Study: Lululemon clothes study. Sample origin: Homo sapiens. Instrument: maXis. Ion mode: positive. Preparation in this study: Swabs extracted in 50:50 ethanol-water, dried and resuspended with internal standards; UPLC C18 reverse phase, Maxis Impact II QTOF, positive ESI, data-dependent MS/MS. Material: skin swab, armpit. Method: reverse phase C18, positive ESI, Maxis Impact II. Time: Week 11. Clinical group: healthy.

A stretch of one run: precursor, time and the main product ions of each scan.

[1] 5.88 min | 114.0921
96.0826|23.9; 97.0631|23.1;
114.0930|100.0

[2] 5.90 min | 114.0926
96.0806|15.7; 114.0915|100.0

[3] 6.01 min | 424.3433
85.0261|3.6; 95.0908|2.9;
109.1005|2.1; 147.1223|2.3;
179.1479|2.1; 263.2387|2.2;
265.2463|3.3; 301.1852|2.1;
307.2428|2.3; 322.2466|3.8;
322.3109|100.0; 323.3127|35.2;
324.3191|2.9; 341.2661|5.0;
342.2701|9.0; 343.2677|2.9;
424.3430|53.9

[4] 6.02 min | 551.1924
99.0430|14.3; 125.0986|11.3;
149.0100|13.9; 149.0596|100.0;
163.1148|14.7; 172.0965|13.0;
178.0248|14.7; 186.1289|12.1;
193.0844|44.6; 293.2067|12.5;
296.1981|13.0; 313.2192|13.4;
317.2115|16.0; 341.1014|33.3;
341.1411|15.1; 342.1128|12.5;
393.3029|17.3; 396.2586|12.5;
407.3317|12.1; 435.2416|26.0;
541.3224|12.1; 549.3726|14.3

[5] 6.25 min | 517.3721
89.0594|15.4; 95.0855|19.5;
127.1356|15.9; 149.0581|18.5;
161.1340|16.9; 188.1060|16.9;
213.1099|19.5; 218.0955|22.0;
219.1231|17.9; 227.1247|29.7;
245.1404|59.0; 253.1363|15.4;
301.2706|20.0; 311.2567|29.2;
364.0714|15.4; 461.3503|19.5;
481.3467|24.1; 483.3313|22.0;
499.3147|16.9; 500.4144|16.9;
515.3698|26.1; 517.3710|100.0

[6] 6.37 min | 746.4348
89.0576|3.4; 162.1369|2.3;
213.1423|2.4; 227.1401|2.2;
229.9279|2.2; 277.0987|3.4;
321.1282|2.7; 351.1254|2.4;
371.2124|2.8; 403.2498|2.2;
432.2961|2.6; 483.3666|3.8;
540.3259|2.5; 646.5007|2.8;
649.3635|4.7; 649.4498|100.0;
649.5870|2.9; 650.4514|41.0;
651.4494|9.2; 665.4156|2.5;
671.5037|3.8; 744.4487|2.8

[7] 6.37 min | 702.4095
109.0650|4.0; 109.0983|3.9;
117.0919|4.4; 147.0665|4.4;
205.1506|3.8; 227.1263|6.5;
234.2359|4.1; 245.1377|3.9;
259.1669|3.9; 268.1790|4.5;
290.2029|3.9; 321.2138|5.1;
325.2381|3.9; 385.3047|4.1;
401.2607|5.6; 578.3718|4.1;
587.4050|4.5; 605.3234|8.3;
605.4225|100.0; 606.4238|36.4;
606.5031|4.6; 607.4282|11.0

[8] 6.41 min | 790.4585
144.1185|3.6; 173.1551|4.5;
204.0203|3.9; 205.1540|3.7;
233.0616|4.3; 259.2158|3.6;
295.7805|3.7; 374.3625|3.3;
376.1216|3.5; 379.3147|3.6;
402.2518|3.8; 408.2975|3.3;
425.3445|6.2; 552.3273|3.5;
653.9205|3.9; 675.4633|4.2;
689.5113|5.3; 692.1661|3.5;
693.4756|100.0; 694.4796|45.6;
695.4786|12.8; 696.4860|9.0

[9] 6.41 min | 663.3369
133.0879|15.5; 133.1057|8.0;
195.0611|10.0; 201.1207|8.2;
213.2097|8.0; 285.1608|7.7;
300.2014|8.2; 333.2065|8.0;
365.1360|10.9; 381.3420|8.0;
435.2671|7.7; 442.2291|8.9;
473.3118|9.8; 487.3422|8.2;
527.2652|8.2; 533.3876|8.4;
543.3895|29.3; 583.4121|15.2;
583.4437|11.1; 645.3960|12.0;
661.4471|17.3; 663.3384|100.0

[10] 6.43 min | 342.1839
95.0816|6.2; 104.0261|18.8;
107.0300|8.6; 117.0486|7.5;
147.0662|7.8; 163.0737|14.2;
169.1046|8.1; 173.1005|5.9;
178.1651|5.4; 231.1339|6.2;
237.1215|5.4; 240.2329|47.6;
241.1990|6.5; 241.2350|10.2;
246.1886|6.2; 268.1491|6.7;
296.3012|13.2; 315.8676|5.9;
319.7159|8.3; 324.3350|6.7;
327.1906|8.9; 342.1824|100.0

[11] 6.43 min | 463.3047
89.0612|17.4; 93.0690|9.1;
123.0662|8.0; 133.0879|8.0;
163.1092|8.3; 183.1328|8.8;
186.0956|8.0; 193.1141|8.8;
238.0884|8.0; 239.1775|7.5;
251.2008|7.8; 265.1671|9.1;
269.1839|8.8; 279.2249|8.6;
363.3042|8.3; 385.2930|9.4;
411.7878|9.6; 421.7972|8.3;
459.2822|9.6; 461.2476|15.5;
461.2867|8.6; 463.3013|100.0

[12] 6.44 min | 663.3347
89.0575|7.6; 121.0640|8.3;
121.1013|6.6; 125.0959|7.6;
131.1046|6.8; 149.0946|7.8;
237.1460|6.8; 309.2242|8.1;
371.1656|7.6; 397.1021|6.6;
463.2599|8.9; 467.3322|6.8;
543.3380|8.3; 543.3815|23.1;
544.3810|7.8; 563.4038|6.8;
583.4318|7.4; 643.3896|8.5;
645.4557|7.8; 661.3989|25.6;
661.4500|19.6; 663.3351|100.0

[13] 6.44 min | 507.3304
89.0631|9.4; 90.0639|7.9;
125.0959|9.2; 126.1025|8.9;
131.0567|12.0; 133.0835|11.3;
143.1036|7.9; 189.1152|8.9;
193.1734|8.9; 209.1645|10.2;
247.0455|8.1; 307.2592|9.4;
318.2043|7.9; 333.2158|7.6;
360.2058|7.9; 375.1858|11.0;
421.2177|8.4; 429.3188|13.9;
430.3113|9.9; 468.2924|8.1;
505.0134|10.7; 507.3275|100.0

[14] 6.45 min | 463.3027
89.0584|6.1; 99.0404|4.9;
127.0544|4.5; 133.0795|5.9;
147.0248|7.9; 159.1376|5.2;
162.0271|4.9; 175.1129|4.9;
179.1068|5.6; 181.1837|7.3;
185.0914|5.6; 219.0606|5.2;
224.1179|5.2; 264.2754|5.6;
277.1714|4.5; 283.1647|5.4;
385.2848|8.7; 426.3483|5.6;
441.2841|4.9; 447.3162|6.1;
461.2726|8.7; 463.3019|100.0

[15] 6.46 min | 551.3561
89.0593|8.0; 107.0853|8.7;
133.0851|10.7; 158.1143|7.6;
167.1031|7.6; 173.1158|8.7;
177.1101|7.1; 221.1447|9.4;
236.1314|7.6; 338.2395|10.9;
367.2006|7.1; 427.3851|7.8;
451.3614|8.3; 465.2411|9.4;
473.3431|27.2; 474.3360|14.3;
519.8250|7.1; 535.3403|7.1;
542.8979|9.1; 545.3604|7.8;
549.3693|7.6; 551.3526|100.0

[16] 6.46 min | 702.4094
111.1248|19.6; 133.0861|25.1;
143.1066|16.1; 171.1120|16.6;
183.1161|15.6; 197.1569|15.1;
301.1627|15.6; 319.1883|15.6;
353.2204|14.6; 389.1842|16.1;
413.2266|18.6; 531.3345|18.6;
552.3279|14.6; 587.4208|15.1;
605.4223|100.0; 606.4277|94.0;
607.2985|16.6; 607.4285|20.1;
685.7035|15.1; 699.4449|29.6;
700.4007|15.6; 702.4191|19.6

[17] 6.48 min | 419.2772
85.1012|7.7; 93.0593|6.3;
96.0901|9.4; 105.0326|8.2;
105.0673|6.1; 127.0748|8.4;
141.0171|7.0; 163.0809|12.4;
167.1009|6.6; 169.0867|7.3;
187.0258|16.4; 200.1521|7.0;
225.1660|6.6; 236.0952|6.6;
239.1496|9.8; 265.1604|6.3;
293.1316|6.3; 318.1935|7.5;
367.3043|7.5; 400.2870|7.0;
401.2039|11.2; 419.2744|100.0

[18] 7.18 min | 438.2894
89.0588|42.7; 90.0699|35.9;
121.1039|32.5; 125.1298|26.5;
127.1472|29.1; 133.0883|29.1;
135.1282|31.6; 150.0913|30.8;
177.1123|38.5; 221.1373|30.8;
230.1851|28.2; 243.1524|26.5;
259.1225|26.5; 272.1532|27.3;
283.1732|27.3; 329.0098|32.5;
329.1850|26.5; 329.6877|29.1;
340.2259|30.8; 427.8014|38.5;
436.3418|29.1; 438.2906|100.0

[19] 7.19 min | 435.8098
89.0585|76.6; 99.1164|51.6;
113.1500|46.9; 133.0879|57.8;
141.0910|51.6; 157.1177|51.6;
165.1304|54.7; 175.1298|57.8;
177.1134|100.0; 212.1234|46.9;
229.1951|46.9; 231.0530|51.6;
239.1491|61.0; 253.0358|46.9;
267.2150|53.1; 276.1198|53.1;
303.2070|64.1; 329.1845|62.5;
333.1770|48.4; 352.1978|53.1;
427.3011|79.7; 427.7954|100.0

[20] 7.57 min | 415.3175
97.1023|4.2; 99.0802|9.5;
101.0967|4.1; 115.0757|8.2;
115.1123|54.0; 116.1151|7.3;
117.0919|100.0; 118.0950|9.9;
135.1022|6.8; 157.1210|3.7;
159.1393|3.9; 173.1540|30.7;
174.1581|7.0; 175.1336|72.1;
176.1379|11.5; 177.1458|4.2;
231.1624|4.0; 233.1767|34.4;
234.1771|6.1; 291.2178|17.2;
309.2358|4.0; 407.2941|4.3

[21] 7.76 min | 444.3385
99.0817|6.2; 101.0969|9.3;
115.0751|16.3; 115.1120|64.2;
115.1358|3.5; 117.0915|100.0;
117.1197|3.0; 118.0953|7.5;
135.1038|5.6; 157.1214|3.1;
173.1541|29.4; 174.1541|2.8;
175.1334|65.5; 176.1368|4.1;
233.1748|29.4; 234.1789|6.3;
291.2178|4.9; 293.2306|2.7;
309.2260|2.9; 349.2567|4.1;
367.2709|4.9; 425.3107|3.7

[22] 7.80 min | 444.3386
99.0806|3.1; 101.0976|3.8;
115.0763|9.5; 115.1120|44.8;
117.0604|3.0; 117.0912|100.0;
118.0947|11.9; 135.1039|3.3;
173.1159|4.5; 173.1545|27.3;
174.1562|3.9; 175.1329|52.2;
176.1362|10.3; 231.1932|3.6;
233.1749|27.1; 234.1787|4.7;
291.2162|11.5; 309.2284|3.0;
349.2606|3.2; 367.2648|3.5;
407.3015|3.4; 425.3045|2.7

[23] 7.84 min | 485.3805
117.0940|15.0; 123.0841|6.6;
133.0938|7.2; 173.1573|6.6;
175.1506|7.5; 195.1217|15.0;
217.1440|8.1; 231.1980|8.1;
233.1369|9.6; 249.0502|11.4;
249.1728|6.3; 310.1044|6.0;
380.3886|7.5; 391.9330|8.7;
445.3282|9.9; 461.1287|7.5;
461.1587|6.9; 461.1971|9.6;
466.0425|9.3; 482.3738|6.9;
483.3869|11.1; 485.3779|100.0

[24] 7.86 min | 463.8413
76.0750|27.1; 101.1006|23.3;
115.1117|52.7; 116.1210|29.5;
173.1537|100.0; 174.1504|31.0;
189.1510|24.8; 191.1721|23.3;
214.1552|26.4; 215.0857|21.7;
233.1752|34.1; 243.1828|25.6;
307.2402|24.0; 368.2597|24.8;
372.2411|23.3; 389.2462|22.5;
390.2471|28.7; 421.3601|24.0;
427.3020|38.0; 447.2841|25.6;
448.2870|22.5; 455.3156|29.5

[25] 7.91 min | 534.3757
81.0300|33.3; 81.0703|17.2;
99.0804|100.0; 101.1002|20.2;
117.0920|78.3; 118.0927|19.7;
137.1032|18.2; 157.1235|90.4;
175.1333|67.2; 176.1409|17.7;
215.0485|17.2; 215.1630|33.8;
231.1605|22.7; 233.1779|56.1;
255.1534|22.7; 264.1769|21.2;
291.2148|35.9; 353.2300|22.2;
367.2675|17.7; 469.3187|29.3;
487.3267|20.2; 513.7893|17.7

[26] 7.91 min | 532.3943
76.0770|17.8; 81.0321|25.2;
99.0815|72.0; 115.0780|26.6;
117.0907|73.8; 118.0942|28.5;
157.1222|100.0; 175.1346|74.3;
177.1148|16.4; 202.1048|17.8;
206.1364|15.4; 215.1612|31.8;
233.1756|47.2; 250.1993|16.4;
253.1279|15.4; 291.2157|35.1;
349.2630|22.9; 371.2404|17.3;
411.3897|16.4; 512.3098|25.2;
529.4000|30.4; 530.4153|29.9

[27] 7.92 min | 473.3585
101.0954|8.9; 115.0780|4.3;
115.1126|72.5; 116.1146|11.4;
117.0926|100.0; 118.0960|14.9;
135.1039|6.0; 173.1234|4.7;
173.1538|38.6; 174.1602|4.6;
175.1337|83.9; 175.1651|4.8;
176.1387|9.1; 231.1953|4.3;
233.1752|44.1; 234.1779|7.2;
251.1827|5.8; 291.2152|12.1;
307.2523|4.4; 309.2269|4.4;
349.2596|10.7; 471.3544|4.6

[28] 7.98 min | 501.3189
115.1111|31.4; 117.0943|31.0;
160.9472|13.9; 163.9601|14.7;
173.1575|36.3; 189.0012|18.8;
190.9741|16.3; 193.0164|16.7;
203.0054|14.7; 207.0190|19.2;
247.0450|45.3; 249.0591|17.1;
262.0667|18.8; 305.0860|17.1;
307.0936|13.9; 347.1401|22.4;
349.1301|15.9; 365.1499|19.2;
367.1437|13.9; 425.1762|15.1;
499.8138|29.8; 501.3169|100.0

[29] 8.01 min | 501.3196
115.1109|49.2; 117.0889|23.8;
159.1282|17.5; 163.9778|20.6;
189.0031|29.6; 191.0202|19.0;
193.0214|30.7; 199.0263|17.5;
202.9316|22.8; 204.0252|21.2;
207.0229|30.2; 233.1648|35.4;
234.1889|19.6; 247.0486|21.7;
249.0574|30.2; 265.0636|19.6;
305.0905|43.4; 307.1126|20.6;
362.1500|22.8; 425.1805|18.5;
499.8134|21.7; 501.3178|100.0

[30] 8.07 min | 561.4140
81.0309|13.9; 99.0812|45.3;
101.0949|9.9; 115.0758|20.1;
117.0911|39.9; 118.0961|8.8;
157.1229|100.0; 158.1256|9.8;
175.1324|49.4; 177.1205|8.5;
206.1373|10.2; 215.1650|40.3;
233.1743|29.6; 235.1631|8.8;
264.1820|10.5; 273.2049|9.0;
291.2163|24.8; 331.2465|8.2;
349.2596|17.7; 371.2356|9.1;
407.3001|9.5; 429.2792|8.4

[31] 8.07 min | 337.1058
165.1661|5.6; 264.1279|19.5;
335.2155|12.3; 335.3139|4.6;
337.1039|100.0

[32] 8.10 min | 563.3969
81.0325|14.7; 99.0808|33.9;
100.0875|10.2; 101.0997|13.0;
115.0749|11.2; 117.0925|33.4;
157.1232|100.0; 175.0720|10.0;
175.1352|37.2; 207.1526|10.2;
215.1659|23.7; 216.1639|13.2;
233.1748|10.5; 235.1630|10.0;
264.1801|11.0; 273.2043|13.7;
291.2175|19.0; 351.2532|11.5;
389.3009|10.2; 407.3081|10.5;
495.3465|13.5; 541.3327|10.7

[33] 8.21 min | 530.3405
97.1040|17.5; 115.1126|63.4;
117.0927|31.7; 173.1535|28.9;
174.1575|21.9; 175.1308|22.4;
191.1628|29.7; 221.1084|17.5;
233.0633|15.0; 233.1794|28.9;
247.0482|32.5; 249.0627|51.2;
251.0618|18.3; 291.2151|15.0;
306.0907|17.9; 365.1450|17.9;
367.1335|16.7; 403.1968|20.3;
407.1653|17.1; 420.1870|18.3;
528.8343|17.1; 530.3372|100.0

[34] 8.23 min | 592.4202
81.0317|13.5; 99.0801|47.2;
101.0967|11.8; 115.0760|28.3;
117.0908|56.6; 118.0946|8.2;
157.1227|100.0; 158.1242|12.6;
175.1320|44.9; 206.1403|12.0;
215.1629|28.9; 216.1675|9.6;
233.1747|30.5; 234.1783|7.2;
235.1601|8.5; 251.1870|9.4;
273.2054|11.6; 291.2153|11.8;
295.1843|7.1; 309.2243|8.2;
389.2877|7.1; 429.2816|11.0

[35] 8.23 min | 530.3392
101.0958|52.6; 102.1000|26.3;
115.1109|100.0; 117.0913|95.6;
133.1094|31.6; 135.0811|26.3;
160.9694|27.2; 173.1546|79.0;
175.1328|50.9; 249.0713|25.4;
252.1925|26.3; 269.1475|30.7;
289.2223|31.6; 292.2160|29.0;
297.3218|27.2; 308.1067|28.1;
336.1224|27.2; 347.1352|40.4;
424.2090|29.0; 514.0976|26.3;
528.8387|26.3; 530.3425|51.8

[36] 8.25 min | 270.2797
126.0554|2.1; 169.1977|10.0;
171.1122|7.2; 185.0076|3.6;
211.1286|7.9; 251.9112|4.3;
257.8853|5.7; 266.7094|7.2;
270.2787|100.0

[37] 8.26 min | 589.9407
81.0349|10.3; 99.0821|29.6;
101.0966|9.6; 115.0742|16.6;
117.0916|36.2; 151.1464|10.0;
157.1225|100.0; 175.1313|18.9;
177.1145|8.8; 215.1631|32.3;
233.1771|29.6; 235.1578|8.6;
291.2174|12.5; 349.2600|8.6;
353.2303|7.9; 411.2641|7.2;
425.3041|7.5; 429.2785|10.5;
469.3136|8.2; 483.3569|9.3;
487.3177|8.9; 522.4078|8.9

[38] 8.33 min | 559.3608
97.1025|30.5; 101.1029|28.2;
115.1123|92.4; 116.1151|27.5;
117.0914|100.0; 173.1541|58.8;
175.1344|67.2; 189.0056|31.3;
191.0101|32.8; 231.1957|48.1;
233.1735|47.3; 247.0485|74.0;
249.0621|45.8; 261.2040|26.7;
267.0589|26.7; 291.2143|32.8;
307.1079|35.9; 347.1328|32.1;
348.1434|29.0; 349.2516|38.9;
423.1963|37.4; 559.3615|92.4

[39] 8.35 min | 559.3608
115.0758|16.9; 115.1118|65.6;
117.0934|20.6; 132.9769|19.0;
135.1050|19.0; 159.1361|17.5;
173.1515|41.8; 175.1324|39.2;
209.0323|34.4; 231.0530|22.2;
231.2014|25.4; 233.1771|19.0;
247.0499|25.4; 249.0668|36.5;
291.0871|25.9; 365.1246|30.7;
365.1409|19.0; 366.1663|18.0;
481.2250|21.7; 494.2563|22.8;
539.2516|16.9; 559.3597|100.0

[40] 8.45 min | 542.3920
81.0309|10.6; 101.0985|6.0;
115.1124|63.2; 116.1170|17.3;
117.0919|61.9; 118.0949|10.2;
173.1542|100.0; 174.1579|15.0;
175.1327|39.6; 185.1343|13.7;
214.1564|8.2; 231.1945|23.5;
233.1761|29.2; 289.2404|6.2;
291.2176|11.9; 311.2168|6.4;
347.2802|5.9; 349.2599|12.1;
371.2337|7.6; 463.3981|5.8;
485.3419|6.1; 488.3310|8.0

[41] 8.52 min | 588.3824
97.0982|15.6; 115.1125|100.0;
117.0909|23.8; 118.0938|24.7;
159.9834|14.3; 173.1532|53.2;
175.1311|13.4; 193.1431|13.9;
205.0020|14.7; 209.0361|29.9;
231.2011|14.7; 233.1748|25.1;
249.0665|21.6; 265.0570|16.9;
289.0901|19.9; 290.2230|14.7;
291.2170|20.3; 305.0860|26.0;
306.1086|14.3; 307.1075|13.4;
365.1446|27.3; 588.3821|93.9

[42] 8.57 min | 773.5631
111.1503|28.2; 115.0767|54.2;
115.1090|24.4; 117.0896|85.5;
157.1022|29.8; 171.0968|28.2;
175.1328|69.5; 231.1975|35.9;
234.1776|26.7; 254.2845|31.3;
260.0778|23.7; 331.2050|26.7;
396.4168|48.9; 414.4286|100.0;
415.4362|55.7; 454.9819|27.5;
466.4029|22.9; 484.3739|26.0;
594.5682|29.8; 612.5873|28.2;
613.5991|59.5; 773.5644|28.2

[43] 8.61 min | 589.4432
101.0965|31.3; 115.0759|9.4;
115.1125|83.4; 116.1158|6.0;
117.0920|100.0; 118.0958|10.4;
135.1004|10.7; 157.1236|9.1;
173.1547|71.5; 174.1585|11.8;
175.1341|93.4; 176.1368|12.5;
231.1949|25.7; 233.1754|51.4;
291.2184|15.9; 292.2195|5.4;
349.2592|13.1; 407.2985|5.4;
408.3007|6.3; 425.3119|5.4;
465.3443|8.4; 523.3902|5.5

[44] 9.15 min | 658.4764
99.0814|21.3; 115.0901|15.7;
115.1121|83.3; 116.0793|23.9;
117.0911|64.0; 134.0930|15.2;
134.1161|18.8; 135.1050|15.2;
157.1227|15.7; 173.1090|16.7;
173.1545|100.0; 175.1336|57.4;
189.1524|18.3; 214.1567|17.8;
215.1768|35.5; 231.1958|36.5;
232.1653|15.7; 233.1726|27.9;
234.1784|20.3; 272.1926|16.2;
291.2130|23.9; 310.2185|16.2

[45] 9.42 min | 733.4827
101.0973|18.5; 115.0730|16.4;
115.1108|37.6; 117.0902|35.4;
173.1142|18.5; 173.1534|100.0;
174.1559|21.7; 175.0743|15.9;
175.1326|19.6; 191.0037|25.4;
231.1879|18.5; 247.0446|19.0;
249.0606|18.0; 291.0995|19.0;
349.2667|27.0; 407.2913|15.3;
425.1695|16.4; 501.3473|16.4;
523.3845|16.4; 729.0150|21.7;
729.5060|51.3; 730.0118|31.7

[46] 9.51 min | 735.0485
87.0450|7.7; 101.0967|13.7;
115.0745|20.2; 115.1119|72.9;
116.1158|20.9; 117.0911|96.2;
157.1223|14.4; 173.1539|100.0;
174.1563|17.2; 175.1337|74.5;
175.1604|6.2; 176.1359|9.4;
191.1643|9.2; 231.1963|23.6;
232.2003|6.8; 233.1752|41.0;
234.1777|7.3; 289.2397|6.5;
291.2163|18.5; 349.2581|16.7;
407.3029|6.3; 523.3835|7.3

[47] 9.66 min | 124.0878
110.0468|10.3; 124.0872|100.0

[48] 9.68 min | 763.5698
83.0872|7.8; 101.0968|22.9;
102.0984|7.4; 115.0739|13.8;
115.1131|72.5; 117.0908|55.2;
117.1167|7.2; 159.1383|18.0;
173.1200|9.1; 173.1536|100.0;
174.1586|16.5; 175.1326|41.9;
176.1388|11.8; 203.1655|10.5;
231.1944|21.9; 233.1729|29.5;
291.2177|16.5; 331.1984|8.1;
349.2580|7.2; 407.3057|16.5;
465.3398|10.5; 581.4363|7.8

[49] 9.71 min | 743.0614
99.0825|17.4; 101.0947|16.3;
115.1134|100.0; 117.0937|47.8;
173.1545|33.7; 175.1312|36.0;
231.1958|30.9; 233.1778|25.3;
266.2746|18.5; 269.7206|14.6;
291.2126|26.4; 309.2143|15.2;
369.2621|28.1; 371.2376|17.4;
371.2662|16.9; 387.2581|16.9;
429.2762|28.1; 445.3240|18.0;
482.3608|14.6; 566.5446|15.7;
677.4868|22.5; 740.6123|14.6

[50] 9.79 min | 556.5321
173.1533|24.8; 254.2881|14.6;
266.2774|14.6; 267.2794|20.4;
270.2506|16.8; 272.2546|16.8;
283.2598|13.1; 284.2977|21.9;
285.3000|38.7; 289.2267|21.2;
343.2809|27.0; 490.4949|16.1;
509.4951|15.3; 520.5948|18.2;
536.4998|13.1; 538.4620|19.7;
538.5114|35.8; 539.4999|15.3;
539.5291|14.6; 540.5224|22.6;
542.3553|24.1; 556.5283|100.0

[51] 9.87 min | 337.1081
81.2854|4.9; 337.1050|100.0

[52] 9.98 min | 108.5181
85.9670|26.2; 87.0079|33.7;
88.0064|40.0; 90.9499|33.7;
92.9846|23.8; 97.0119|50.0;
98.0135|100.0; 98.8942|28.8;
99.0150|42.5; 100.0143|41.3;
100.9525|13.7; 104.9451|26.2;
107.0178|40.0

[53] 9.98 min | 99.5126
87.0079|54.3; 88.0045|55.7;
89.0012|47.1; 91.0114|60.0;
92.9481|58.6; 96.0103|41.4;
97.0123|100.0; 97.9538|25.7;
98.0090|31.4
